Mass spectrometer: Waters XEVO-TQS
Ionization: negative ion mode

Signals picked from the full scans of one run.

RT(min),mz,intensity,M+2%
4.79,292.936,1.1e7,-
4.79,292.808,1.1e7,-
5.78,295.177,1.9e7,-
5.78,294.985,1.6e7,-
5.78,295.241,1.6e7,-
5.78,294.921,1.4e7,-
5.78,295.049,1.4e7,-
5.78,294.792,1.3e7,-
5.78,295.305,1.2e7,-
5.78,295.433,1.2e7,-
5.78,295.369,1.2e7,-
5.81,295.113,1.5e7,-
5.81,294.857,1.3e7,-
5.81,294.729,1.2e7,-
5.98,232.617,1.6e7,-
5.98,232.874,1.5e7,-
5.98,232.809,1.5e7,-
5.98,232.553,1.5e7,-
5.98,233.002,1.4e7,-
5.98,232.938,1.3e7,-
5.98,232.489,1.3e7,-
5.98,232.681,1.3e7,-
5.98,232.745,1.3e7,-
5.98,233.066,1.2e7,-
5.98,232.361,1.2e7,-
5.98,234.987,1.1e7,-
5.98,234.602,1.1e7,-
5.98,232.425,1.1e7,-
5.98,234.538,1.1e7,-
6.08,174.858,8.1e7,-
6.08,174.538,5.9e7,-
6.08,304.845,2.7e7,-
6.08,305.037,2.4e7,-
6.08,304.525,2.2e7,-
6.08,304.589,2.1e7,-
6.08,147.001,1.6e7,-
6.08,305.294,1.6e7,-
6.08,147.065,1.4e7,-
6.08,146.681,1.3e7,-
6.08,147.130,1.3e7,-
6.08,146.873,1.3e7,-
6.08,304.397,1.3e7,-
6.08,146.617,1.3e7,-
6.08,146.809,1.2e7,-
6.08,146.745,1.2e7,-
6.08,147.258,1.1e7,-
6.12,174.986,8.7e7,-
6.12,174.922,8.6e7,-
6.12,175.050,8.6e7,-
6.12,174.794,8.4e7,-
6.12,174.730,8.3e7,-
6.12,175.114,8.1e7,-
6.12,174.666,8.0e7,-
6.12,175.178,7.5e7,-
6.12,174.602,6.7e7,-
6.12,175.242,6.5e7,-
6.12,174.474,5.2e7,-
6.12,175.306,5.0e7,-
6.12,174.409,3.1e7,-
6.12,175.370,2.8e7,-
6.12,304.973,2.6e7,-
6.12,304.717,2.6e7,-
6.12,304.909,2.4e7,-
6.12,304.653,2.3e7,-
6.12,304.781,2.3e7,-
6.12,305.101,2.3e7,-
6.12,305.165,2.1e7,-
6.12,304.461,2.0e7,-
6.12,305.229,1.8e7,-
6.12,175.434,1.7e7,-
6.12,146.937,1.6e7,-
6.12,147.194,1.2e7,-
6.15,298.314,5.0e7,-
6.15,298.378,5.0e7,-
6.15,298.570,3.2e7,-
6.15,427.074,2.5e7,-
6.15,299.019,2.4e7,-
6.15,427.202,2.3e7,-
6.15,299.083,2.2e7,-
6.15,298.890,2.0e7,-
6.15,299.147,2.0e7,-
6.15,427.010,1.9e7,-
6.15,426.946,1.9e7,-
6.15,426.882,1.9e7,-
6.15,426.818,1.8e7,-
6.15,427.266,1.8e7,-
6.15,299.403,1.7e7,-
6.15,427.138,1.7e7,-
6.15,427.394,1.5e7,-
6.15,426.754,1.3e7,-
6.15,426.690,1.3e7,-
6.19,296.777,1.3e8,-
6.19,296.841,1.3e8,-
6.19,296.906,1.3e8,-
6.19,296.970,1.3e8,-
6.19,297.034,1.3e8,-
6.19,297.098,1.3e8,-
6.19,297.162,1.3e8,-
6.19,296.713,1.3e8,-
6.19,297.482,1.3e8,-
6.19,297.418,1.3e8,-
6.19,297.354,1.3e8,-
6.19,297.290,1.3e8,-
6.19,297.226,1.3e8,-
6.19,297.546,1.3e8,-
6.19,296.649,1.3e8,-
6.19,297.610,1.1e8,-
6.19,297.674,7.9e7,-
6.19,296.585,7.6e7,-
6.19,297.738,5.8e7,-
6.19,298.122,5.7e7,-
6.19,298.058,5.6e7,-
6.19,298.250,5.5e7,-
6.19,297.802,5.4e7,-
6.19,297.930,5.4e7,-
6.19,298.186,5.2e7,-
6.19,297.994,4.9e7,-
6.19,297.866,4.8e7,-
6.19,298.442,4.6e7,-
6.19,298.506,3.2e7,-
6.19,298.634,2.2e7,-
6.19,298.698,2.2e7,-
6.19,298.826,2.0e7,-
6.19,299.211,1.9e7,-
6.19,296.521,1.9e7,-
6.19,299.339,1.9e7,-
6.19,299.275,1.9e7,-
6.19,298.762,1.7e7,-
6.19,298.954,1.7e7,-
6.19,427.330,1.1e7,-
6.25,322.902,1.1e7,-
6.29,233.130,1.1e7,-
6.29,323.286,1.0e7,-
6.32,232.681,1.6e7,-
6.32,234.602,1.3e7,-
6.32,323.222,1.3e7,-
6.36,312.849,6.4e7,-
6.36,313.617,2.2e7,-
6.36,441.032,2.1e7,-
6.36,441.224,1.5e7,-
6.36,441.352,1.5e7,-
6.36,441.480,1.2e7,-
6.36,314.194,1.1e7,-
6.39,311.184,1.3e8,-
6.39,311.248,1.3e8,-
6.39,311.312,1.3e8,-
6.39,311.376,1.3e8,-
6.39,311.440,1.3e8,-
6.39,311.504,1.3e8,-
6.39,311.568,1.3e8,-
6.39,311.120,1.3e8,-
6.39,310.608,1.3e8,-
6.39,310.672,1.3e8,-
6.39,310.736,1.3e8,-
6.39,310.800,1.3e8,-
6.39,310.864,1.3e8,-
6.39,310.928,1.3e8,-
6.39,310.992,1.3e8,-
6.39,311.056,1.3e8,-
6.39,311.632,1.3e8,-
6.39,311.761,1.3e8,-
6.39,311.825,1.3e8,-
6.39,311.889,1.3e8,-
6.39,311.953,1.3e8,-
6.39,312.017,1.3e8,-
6.39,312.081,1.3e8,-
6.39,312.145,1.3e8,-
6.39,312.209,1.3e8,-
6.39,312.273,1.3e8,-
6.39,312.337,1.3e8,-
6.39,311.697,1.3e8,-
6.39,312.401,1.3e8,-
6.39,312.465,1.3e8,-
6.39,312.529,1.2e8,-
6.39,310.544,9.7e7,-
6.39,312.593,9.2e7,-
6.39,312.657,8.3e7,-
6.39,313.169,6.5e7,-
6.39,313.233,6.5e7,-
6.39,312.721,6.2e7,-
6.39,313.105,6.1e7,-
6.39,313.041,6.0e7,-
6.39,312.785,5.8e7,-
6.39,312.913,5.8e7,-
6.39,312.977,5.7e7,-
6.39,313.297,5.7e7,-
6.39,313.361,5.5e7,-
6.39,313.425,5.2e7,-
6.39,313.489,4.4e7,-
6.39,313.553,3.2e7,-
6.39,408.891,2.0e7,-
6.39,409.147,1.9e7,-
6.39,441.160,1.8e7,-
6.39,408.763,1.8e7,-
6.39,409.019,1.8e7,-
6.39,411.132,1.7e7,-
6.39,440.968,1.7e7,-
6.39,313.681,1.7e7,-
6.39,411.004,1.7e7,-
6.39,410.876,1.6e7,-
6.39,409.083,1.6e7,-
6.39,441.096,1.6e7,-
6.39,440.776,1.5e7,-
6.39,440.840,1.5e7,-
6.39,410.684,1.4e7,-
6.39,408.699,1.4e7,-
6.39,441.288,1.4e7,-
6.39,313.745,1.3e7,-
6.39,440.904,1.2e7,-
6.39,440.711,1.2e7,-
6.39,440.648,1.1e7,-
6.39,314.450,1.1e7,-
6.39,314.258,1.1e7,-
6.39,313.809,1.1e7,-
6.39,441.416,1.0e7,-
6.42,159.681,1.1e7,-
6.42,160.193,1.1e7,-
6.49,234.666,1.5e7,-
6.49,159.873,1.1e7,-
6.53,232.745,1.8e7,-
6.53,232.553,1.6e7,-
6.53,232.489,1.6e7,-
6.53,232.938,1.5e7,-
6.53,232.617,1.5e7,-
6.53,232.425,1.5e7,-
6.53,234.923,1.4e7,-
6.53,232.361,1.4e7,-
6.53,159.937,1.3e7,-
6.53,234.987,1.3e7,-
6.53,234.795,1.2e7,-
6.53,234.538,1.2e7,-
6.53,159.809,1.1e7,-
6.53,160.065,1.1e7,-
6.53,159.617,1.1e7,-
6.53,160.001,1.0e7,-
6.56,325.015,1.3e8,-
6.56,325.079,1.3e8,-
6.56,325.207,1.3e8,-
6.59,326.551,1.3e8,-
6.59,324.951,1.3e8,-
6.59,325.143,1.3e8,-
6.59,325.399,1.3e8,-
6.59,325.335,1.3e8,-
6.59,325.271,1.3e8,-
6.59,326.615,1.3e8,-
6.59,324.566,1.3e8,-
6.59,326.679,1.2e8,-
6.59,327.128,1.1e8,-
6.59,327.064,1.1e8,-
6.59,326.743,1.0e8,-
6.59,327.256,9.6e7,-
6.59,326.936,9.5e7,-
6.59,327.000,9.5e7,-
6.59,327.192,9.3e7,-
6.59,327.320,9.0e7,-
6.59,326.807,8.7e7,-
6.59,326.871,8.5e7,-
6.59,327.384,8.1e7,-
6.59,327.448,8.1e7,-
6.59,327.512,6.8e7,-
6.59,327.576,5.1e7,-
6.59,324.502,4.0e7,-
6.59,327.640,3.7e7,-
6.59,327.704,3.1e7,-
6.59,423.105,2.6e7,-
6.59,422.848,2.3e7,-
6.59,422.976,2.2e7,-
6.59,422.784,2.2e7,-
6.59,327.768,2.1e7,-
6.59,423.233,2.0e7,-
6.59,423.169,2.0e7,-
6.59,425.025,2.0e7,-
6.59,422.912,1.9e7,-
6.59,423.041,1.9e7,-
6.59,328.408,1.8e7,-
6.59,425.217,1.8e7,-
6.59,425.153,1.8e7,-
6.59,328.216,1.8e7,-
6.59,423.297,1.8e7,-
6.59,328.280,1.8e7,-
6.59,328.152,1.6e7,-
6.59,423.361,1.6e7,-
6.59,327.896,1.6e7,-
6.59,425.089,1.5e7,-
6.59,328.088,1.5e7,-
6.59,423.425,1.5e7,-
6.59,327.832,1.4e7,-
6.59,328.344,1.4e7,-
6.59,425.345,1.4e7,-
6.59,424.961,1.3e7,-
6.59,327.960,1.3e7,-
6.59,424.577,1.2e7,-
6.59,454.989,1.2e7,-
6.59,425.281,1.2e7,-
6.59,257.718,1.1e7,-
6.59,455.245,1.1e7,-
6.63,326.359,1.3e8,-
6.63,326.423,1.3e8,-
6.63,326.487,1.3e8,-
6.63,326.295,1.3e8,-
6.63,324.887,1.3e8,-
6.63,324.823,1.3e8,-
6.63,324.759,1.3e8,-
6.63,325.655,1.3e8,-
6.63,325.719,1.3e8,-
6.63,325.783,1.3e8,-
6.63,325.847,1.3e8,-
6.63,325.911,1.3e8,-
6.63,325.975,1.3e8,-
6.63,326.039,1.3e8,-
6.63,326.103,1.3e8,-
6.63,326.231,1.3e8,-
6.63,324.630,1.3e8,-
6.63,324.695,1.3e8,-
6.63,326.167,1.3e8,-
6.63,325.527,1.3e8,-
6.63,325.591,1.3e8,-
6.63,325.463,1.3e8,-
6.63,454.925,1.2e7,-
6.63,328.472,1.2e7,-
6.63,455.309,1.1e7,-
6.63,455.181,1.1e7,-
6.70,243.951,1.9e7,-
6.70,243.887,1.9e7,-
6.70,244.143,1.7e7,-
6.73,233.002,1.6e7,-
6.83,339.869,1.3e8,-
6.83,339.933,1.3e8,-
6.83,340.061,1.3e8,-
6.83,340.446,1.3e8,-
6.83,339.997,1.3e8,-
6.83,340.382,1.3e8,-
6.83,340.510,1.3e8,-
6.83,338.589,1.1e8,-
6.83,340.574,1.0e8,-
6.83,340.638,9.0e7,-
6.83,340.702,7.9e7,-
6.83,340.766,7.8e7,-
6.83,341.278,6.8e7,-
6.83,341.086,6.4e7,-
6.83,340.958,6.3e7,-
6.83,340.830,6.2e7,-
6.83,341.214,6.1e7,-
6.83,341.342,6.1e7,-
6.83,341.150,6.0e7,-
6.83,341.406,6.0e7,-
6.83,341.022,6.0e7,-
6.83,340.894,5.2e7,-
6.83,341.470,4.7e7,-
6.83,341.534,4.1e7,-
6.83,341.598,3.6e7,-
6.83,338.525,3.0e7,-
6.83,341.662,2.9e7,-
6.83,341.726,2.0e7,-
6.83,341.790,1.1e7,-
6.87,338.845,1.3e8,-
6.87,338.909,1.3e8,-
6.87,338.973,1.3e8,-
6.87,339.037,1.3e8,-
6.87,338.781,1.3e8,-
6.87,339.549,1.3e8,-
6.87,339.613,1.3e8,-
6.87,339.677,1.3e8,-
6.87,339.741,1.3e8,-
6.87,339.805,1.3e8,-
6.87,339.485,1.3e8,-
6.87,340.126,1.3e8,-
6.87,340.189,1.3e8,-
6.87,340.254,1.3e8,-
6.87,340.318,1.3e8,-
6.87,339.101,1.3e8,-
6.87,339.165,1.3e8,-
6.87,339.229,1.3e8,-
6.87,339.293,1.3e8,-
6.87,339.357,1.3e8,-
6.87,339.421,1.3e8,-
6.87,338.653,1.3e8,-
6.87,338.717,1.3e8,-
6.87,241.966,2.1e7,-
6.87,242.030,2.0e7,-
6.87,241.838,1.9e7,-
6.87,241.710,1.9e7,-
6.87,243.695,1.5e7,-
6.87,244.079,1.3e7,-
6.87,243.567,1.1e7,-
6.97,234.859,1.3e7,-
6.97,234.410,1.2e7,-
6.97,234.474,1.1e7,-
6.97,235.051,1.1e7,-
7.07,353.187,1.3e7,-
7.07,353.059,1.2e7,-
7.07,353.315,1.1e7,-
7.07,353.251,1.1e7,-
7.10,232.874,1.4e7,-
7.44,233.066,1.4e7,-
7.58,234.731,1.4e7,-
7.58,232.297,1.1e7,-
8.09,134.706,2.2e7,-
8.09,132.657,2.0e7,-
8.09,134.450,1.8e7,-
